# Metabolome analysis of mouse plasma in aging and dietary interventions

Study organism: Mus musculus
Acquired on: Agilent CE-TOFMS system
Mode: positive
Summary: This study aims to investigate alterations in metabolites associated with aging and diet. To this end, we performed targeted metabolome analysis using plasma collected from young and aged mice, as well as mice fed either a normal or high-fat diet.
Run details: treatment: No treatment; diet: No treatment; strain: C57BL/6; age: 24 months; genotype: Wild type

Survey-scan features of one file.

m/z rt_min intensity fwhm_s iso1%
66.662 20.40 4.4e3 6 -
66.479 20.43 5.4e3 6 -
68.022 20.43 4.1e3 31 -
93.053 20.43 3.6e3 13 -
97.216 20.44 2.3e3 13 -
68.018 20.45 3.8e3 10 -
67.030 20.45 3.1e3 8 -
203.083 20.45 2.7e3 5 -
107.072 20.46 3.6e3 21 -
66.672 20.47 4.2e3 5 -
66.596 20.48 4.6e3 9 -
162.990 20.48 4.3e3 11 -
165.008 20.48 2.9e3 25 -
64.020 20.48 2.7e3 5 -
66.230 20.50 7.7e3 5 -
183.215 20.50 2.5e3 12 -
97.172 20.52 5.3e3 25 -
385.298 20.52 2.3e3 8 -
67.512 20.53 2.3e3 6 -
297.238 20.55 2.4e3 9 -
116.996 20.56 5.4e3 33 -
66.691 20.56 4.2e3 10 -
201.112 20.56 2.4e3 7 -
107.069 20.59 3.4e3 3 -
297.245 20.59 2.8e3 27 -
223.108 20.59 2.3e3 16 -
66.160 20.61 1.3e4 5 -
64.951 20.61 2.4e3 9 -
164.095 20.63 3.7e3 6 -
66.813 20.63 3.6e3 6 -
67.209 20.64 2.9e3 5 -
68.067 20.64 2.7e3 4 -
413.323 20.65 3.9e3 9 -
107.072 20.66 3.5e3 14 -
101.009 20.66 2.6e3 23 -
117.010 20.66 2.6e3 7 -
93.050 20.69 4.2e3 29 -
251.073 20.70 2.8e3 95 -
66.206 20.73 9.3e3 6 -
101.012 20.73 2.4e3 3 -
413.330 20.76 3.1e3 6 -
68.080 20.76 2.3e3 7 -
66.160 20.78 1.3e4 9 -
68.997 20.82 5.4e3 28 -
385.298 20.82 2.3e3 13 33
66.625 20.85 4.2e3 7 -
67.238 20.87 2.7e3 6 -
116.986 20.89 7.1e3 12 -
135.028 20.89 4.2e3 106 -
429.319 20.89 2.3e3 80 -
153.035 20.90 7.5e3 362 -
162.990 20.90 5.2e3 6 -
219.054 20.90 5.0e3 169 -
66.681 20.90 4.2e3 3 -
84.962 20.90 3.4e3 38 -
165.007 20.90 2.7e3 8 -
101.009 20.90 2.7e3 15 -
137.032 20.90 2.6e3 283 -
69.000 20.93 5.2e3 11 -
83.149 20.94 2.8e3 20 -
68.018 20.95 3.9e3 6 -
68.076 20.96 2.5e3 9 -
67.021 20.98 3.0e3 4 -
67.228 20.98 2.9e3 7 -
116.996 21.00 5.4e3 15 -
162.995 21.00 3.7e3 7 -
97.172 21.02 3.6e3 14 -
51.106 21.02 2.3e3 33 -
165.008 21.05 2.5e3 5 -
443.342 21.06 3.8e3 5 -
66.870 21.06 3.5e3 7 -
68.023 21.07 3.8e3 5 -
182.033 21.07 2.9e3 7 -
162.990 21.08 3.7e3 9 -
487.359 21.08 2.9e3 23 -
93.052 21.09 3.8e3 17 -
66.926 21.10 3.3e3 10 -
101.013 21.10 2.5e3 6 -
129.033 21.11 9.3e3 15 -
97.173 21.16 3.6e3 7 -
129.029 21.17 9.5e3 3 -
66.695 21.17 4.1e3 3 -
68.076 21.17 2.5e3 11 -
487.366 21.18 2.9e3 5 -
83.149 21.18 2.5e3 9 -
182.038 21.18 2.5e3 5 -
68.024 21.19 4.1e3 3 -
223.108 21.19 2.3e3 13 -
66.024 21.20 9.0e3 10 -
116.986 21.21 4.3e3 8 -
297.239 21.21 2.7e3 4 -
203.078 21.23 2.4e3 7 -
51.106 21.24 2.3e3 3 -
64.919 21.26 2.3e3 7 -
116.996 21.28 5.5e3 22 -
162.995 21.28 4.5e3 11 -
165.008 21.29 3.0e3 10 -
66.507 21.30 5.1e3 7 -
66.860 21.30 3.3e3 10 -
67.021 21.30 3.1e3 6 -
101.009 21.30 2.6e3 53 -
67.167 21.31 3.4e3 5 -
68.072 21.33 2.4e3 12 -
66.851 21.35 3.5e3 13 -
385.298 21.35 2.4e3 14 -
164.984 21.35 2.3e3 9 -
66.653 21.38 4.4e3 7 -
182.038 21.38 2.7e3 11 -
66.300 21.39 6.7e3 5 -
93.050 21.39 3.9e3 7 -
66.333 21.41 6.5e3 5 -
165.008 21.41 2.8e3 5 -
93.053 21.43 3.3e3 5 -
311.254 21.44 4.5e3 18 -
67.266 21.44 2.8e3 7 -
165.014 21.44 2.4e3 6 -
97.203 21.45 2.5e3 5 -
251.080 21.47 2.3e3 5 -
68.020 21.49 3.8e3 21 -
297.239 21.49 3.1e3 9 -
67.209 21.49 3.0e3 6 -
67.526 21.49 2.3e3 5 -
65.855 21.50 1.1e4 3 -
67.021 21.50 3.3e3 6 -
178.109 21.50 2.6e3 9 -
203.084 21.50 2.3e3 6 -
64.881 21.50 2.3e3 13 -
83.149 21.53 2.6e3 25 -
182.038 21.54 2.7e3 5 -
182.033 21.55 3.1e3 13 -
87.081 21.58 2.7e3 36 -
385.298 21.59 2.6e3 9 -
93.053 21.60 3.5e3 5 -
97.211 21.61 2.4e3 7 -
65.808 21.64 1.2e4 6 -
68.998 21.66 5.3e3 50 -
51.106 21.66 2.3e3 21 -
67.361 21.67 2.7e3 7 -
162.990 21.69 3.7e3 7 -
67.470 21.69 2.3e3 6 -
97.171 21.71 5.3e3 26 -
93.053 21.71 3.7e3 5 -
66.846 21.73 3.7e3 4 -
182.038 21.74 2.9e3 13 -
66.253 21.75 8.0e3 7 -
165.008 21.75 2.8e3 10 -
487.358 21.77 3.0e3 65 -
183.216 21.78 2.4e3 7 -
129.033 21.79 1.1e4 43 -
66.436 21.79 5.6e3 9 -
385.298 21.79 2.4e3 15 -
93.050 21.83 3.4e3 6 -
84.962 21.83 2.9e3 58 -
116.996 21.84 6.2e3 16 -
68.018 21.84 3.9e3 11 -
165.015 21.84 2.7e3 8 -
84.077 21.84 2.5e3 505 -
67.365 21.84 2.5e3 5 -
66.540 21.85 4.9e3 8 -
162.990 21.85 4.1e3 7 -
135.028 21.85 3.7e3 105 -
55.037 21.86 1.0e4 10 -
297.245 21.87 2.6e3 8 -
182.033 21.89 3.3e3 11 -
311.254 21.90 5.0e3 24 -
67.238 21.90 2.8e3 5 -
66.747 21.95 3.9e3 4 -
65.893 21.96 1.0e4 6 -
66.898 21.96 3.4e3 5 -
83.149 21.96 2.5e3 20 -
425.219 21.97 7.2e3 535 -
67.030 21.97 3.3e3 5 -
66.841 21.98 3.6e3 7 -
385.291 21.98 2.7e3 57 -
64.914 22.00 2.4e3 7 -
68.022 22.01 3.8e3 9 -
87.080 22.01 2.7e3 31 -
251.073 22.04 2.8e3 72 -
165.008 22.04 2.6e3 13 -
64.019 22.05 2.8e3 23 -
162.990 22.06 4.6e3 22 -
297.244 22.07 2.3e3 4 -
487.365 22.08 3.3e3 7 -
66.728 22.09 4.0e3 3 -
67.408 22.09 2.4e3 6 -
64.789 22.09 2.3e3 5 -
182.032 22.13 3.0e3 5 -
65.836 22.14 1.1e4 6 -
68.019 22.14 4.3e3 6 -
66.024 22.16 9.1e3 8 -
151.094 22.18 5.1e3 309 -
116.996 22.19 5.1e3 18 -
55.037 22.21 1.0e4 9 -
64.016 22.21 2.5e3 3 -
97.172 22.23 3.7e3 26 -
67.175 22.23 3.6e3 5 -
67.162 22.27 3.3e3 3 -
117.010 22.27 2.5e3 5 -
64.020 22.27 2.4e3 15 -
311.254 22.28 4.5e3 15 -
182.038 22.29 2.7e3 23 -
66.024 22.31 8.5e3 5 -
97.216 22.31 2.3e3 7 -
66.870 22.33 3.5e3 8 -
66.903 22.33 3.4e3 7 -
183.211 22.33 2.4e3 119 -
55.037 22.34 1.0e4 14 -
107.069 22.34 3.7e3 10 -
67.021 22.34 3.2e3 9 -
68.072 22.34 3.0e3 5 -
182.033 22.35 3.0e3 12 -
93.050 22.36 4.1e3 29 -
297.245 22.36 2.6e3 21 -
66.160 22.37 1.2e4 9 -
66.249 22.38 7.6e3 15 -
66.230 22.39 7.9e3 13 -
93.052 22.40 3.8e3 23 -
116.996 22.41 5.1e3 3 -
66.211 22.43 8.5e3 6 -
162.995 22.43 3.9e3 18 -
201.112 22.43 2.3e3 7 -
68.020 22.44 4.0e3 22 -
66.277 22.48 7.2e3 5 -
66.813 22.48 3.8e3 6 -
129.029 22.49 9.5e3 15 -
66.160 22.50 1.3e4 5 -
67.162 22.50 3.3e3 4 -
66.775 22.51 3.8e3 6 -
67.219 22.51 3.0e3 5 -
87.081 22.51 2.4e3 13 -
165.006 22.51 2.3e3 5 -
116.986 22.57 4.5e3 7 -
162.990 22.57 3.6e3 14 -
66.160 22.58 1.2e4 7 -
55.037 22.59 1.0e4 11 -
66.029 22.59 8.7e3 12 -
297.238 22.59 2.8e3 16 -
64.016 22.59 2.7e3 10 -
67.398 22.60 2.4e3 4 -
97.171 22.61 5.4e3 107 -
129.033 22.64 9.8e3 10 -
51.106 22.64 2.3e3 53 -
129.029 22.67 9.7e3 5 -
83.149 22.67 2.6e3 16 -
251.080 22.68 2.4e3 9 -
107.072 22.69 3.3e3 3 -
487.358 22.70 2.9e3 44 -
182.033 22.71 2.8e3 6 -
116.996 22.73 5.5e3 19 -
66.005 22.74 8.7e3 14 -
67.026 22.74 3.2e3 4 -
84.962 22.75 2.6e3 18 -
68.024 22.79 3.8e3 5 -
93.053 22.81 3.8e3 17 -
67.011 22.81 3.0e3 6 -
67.030 22.85 3.1e3 7 -
165.008 22.85 2.5e3 7 -
183.211 22.85 2.5e3 29 -
68.075 22.86 2.7e3 10 -
87.081 22.86 2.5e3 29 -
107.072 22.88 3.5e3 10 -
66.597 22.89 4.7e3 3 -
66.028 22.90 8.6e3 7 -
66.813 22.90 3.6e3 5 -
64.016 22.90 2.7e3 9 -
65.949 22.91 9.2e3 5 -
251.073 22.94 2.8e3 10 -
65.892 22.95 1.0e4 6 -
67.020 22.95 3.2e3 7 -
425.212 22.96 6.4e3 5 -
68.018 22.96 3.9e3 5 -
267.234 22.98 2.3e3 31 -
55.037 23.00 1.1e4 5 -
68.022 23.00 4.0e3 26 -
66.160 23.01 1.3e4 16 -
93.092 23.01 5.3e3 1136 -
135.024 23.01 3.3e3 8 -
297.245 23.01 2.7e3 43 -
66.254 23.03 7.6e3 3 -
129.033 23.05 1.0e4 37 -
251.073 23.05 2.7e3 14 -
487.366 23.06 3.3e3 5 -
67.455 23.06 2.3e3 5 -
93.050 23.07 3.9e3 10 -
107.069 23.07 3.7e3 10 -
297.239 23.08 2.5e3 5 -
223.102 23.08 2.5e3 20 -
162.991 23.10 4.2e3 13 -
101.009 23.10 2.7e3 53 -
165.015 23.11 3.0e3 16 -
164.984 23.11 2.4e3 16 -
67.171 23.13 3.3e3 5 -
182.038 23.14 2.9e3 21 -
55.037 23.15 9.9e3 19 -
413.323 23.15 3.7e3 169 -
66.827 23.16 3.5e3 4 -
182.033 23.17 2.9e3 29 -
223.107 23.18 2.3e3 9 -
201.112 23.18 2.3e3 15 -
66.860 23.19 3.7e3 7 -
66.917 23.20 3.4e3 5 -
64.975 23.23 2.5e3 8 -
65.869 23.24 1.1e4 6 -
67.271 23.26 2.6e3 3 -
87.084 23.26 2.4e3 5 -
66.160 23.28 1.2e4 3 -
93.050 23.28 3.8e3 16 -
51.106 23.29 2.3e3 9 -
385.291 23.30 2.6e3 29 -
165.008 23.30 2.5e3 7 -
87.081 23.30 2.3e3 5 -
68.076 23.31 2.4e3 7 -
66.794 23.33 3.6e3 4 -
162.995 23.36 4.3e3 17 -
68.021 23.36 4.0e3 25 -
165.014 23.37 2.8e3 9 -
182.033 23.37 2.8e3 7 -
67.337 23.37 2.5e3 5 -
129.029 23.38 1.0e4 5 -
355.281 23.38 6.3e3 691 23
267.228 23.38 2.6e3 16 -
83.149 23.38 2.6e3 21 -
87.077 23.39 2.5e3 3 -
425.213 23.40 6.2e3 5 -
107.069 23.40 3.7e3 9 -
311.254 23.41 5.1e3 103 -
64.984 23.41 2.7e3 4 -
153.035 23.43 7.9e3 145 -
66.258 23.45 7.3e3 6 -
66.587 23.46 4.4e3 5 -
66.314 23.48 6.9e3 6 -
179.029 23.48 3.5e3 1501 -
385.297 23.48 2.3e3 4 -
116.996 23.49 5.5e3 57 -
162.990 23.49 4.9e3 3 -
135.024 23.49 3.5e3 7 -
425.219 23.50 6.1e3 8 -
93.053 23.51 3.8e3 29 -
165.008 23.51 2.7e3 14 -
385.291 23.51 2.5e3 9 -
87.080 23.54 2.3e3 9 -
55.037 23.55 1.0e4 9 -
64.019 23.55 3.2e3 36 -
66.024 23.56 8.9e3 7 -
107.073 23.56 3.7e3 12 -
51.106 23.56 2.3e3 38 -
297.245 23.57 2.8e3 27 -
297.239 23.61 2.4e3 17 -
67.465 23.61 2.4e3 5 -
385.298 23.61 2.3e3 8 -
83.150 23.63 2.5e3 11 -
425.219 23.64 6.7e3 42 -
267.228 23.64 2.4e3 7 -
66.737 23.65 4.0e3 7 -
162.991 23.66 4.3e3 8 -
135.028 23.66 3.9e3 18 -
84.962 23.66 3.4e3 61 -
182.033 23.67 3.2e3 44 -
65.963 23.70 9.0e3 6 -
68.019 23.70 3.7e3 5 -
66.785 23.70 3.6e3 5 -
93.050 23.73 3.8e3 14 -
68.024 23.73 3.8e3 7 -
107.069 23.73 3.7e3 6 -
165.015 23.73 2.6e3 7 -
116.986 23.75 4.4e3 5 -
129.029 23.76 9.8e3 6 -
107.072 23.76 3.5e3 21 -
162.995 23.79 3.8e3 7 -
267.228 23.79 2.4e3 11 -
385.291 23.83 2.4e3 10 -
93.053 23.84 3.8e3 11 -
165.015 23.84 2.8e3 3 -
251.073 23.84 2.8e3 52 -
65.977 23.85 8.9e3 5 -
87.080 23.85 2.7e3 33 -
55.037 23.86 1.0e4 8 -
66.029 23.86 8.5e3 3 -
66.559 23.86 4.7e3 3 -
297.238 23.87 3.0e3 8 -
162.991 23.89 3.5e3 4 -
66.418 23.90 6.1e3 4 -
66.653 23.91 4.4e3 6 -
83.149 23.91 2.4e3 9 -
66.282 23.93 7.2e3 6 -
116.986 23.93 4.0e3 5 -
155.031 23.94 1.3e4 1605 -
129.033 23.95 9.6e3 23 -
147.041 23.95 7.7e3 1016 -
64.980 23.95 2.9e3 12 -
67.531 23.96 2.3e3 4 -
66.352 23.98 6.2e3 8 -
162.995 24.00 3.5e3 4 -
64.019 24.00 2.9e3 43 -
297.239 24.04 2.5e3 5 -
153.035 24.05 7.5e3 33 -
162.991 24.05 3.8e3 11 -
84.962 24.05 2.6e3 5 -
65.986 24.06 9.5e3 7 -
66.029 24.07 8.4e3 7 -
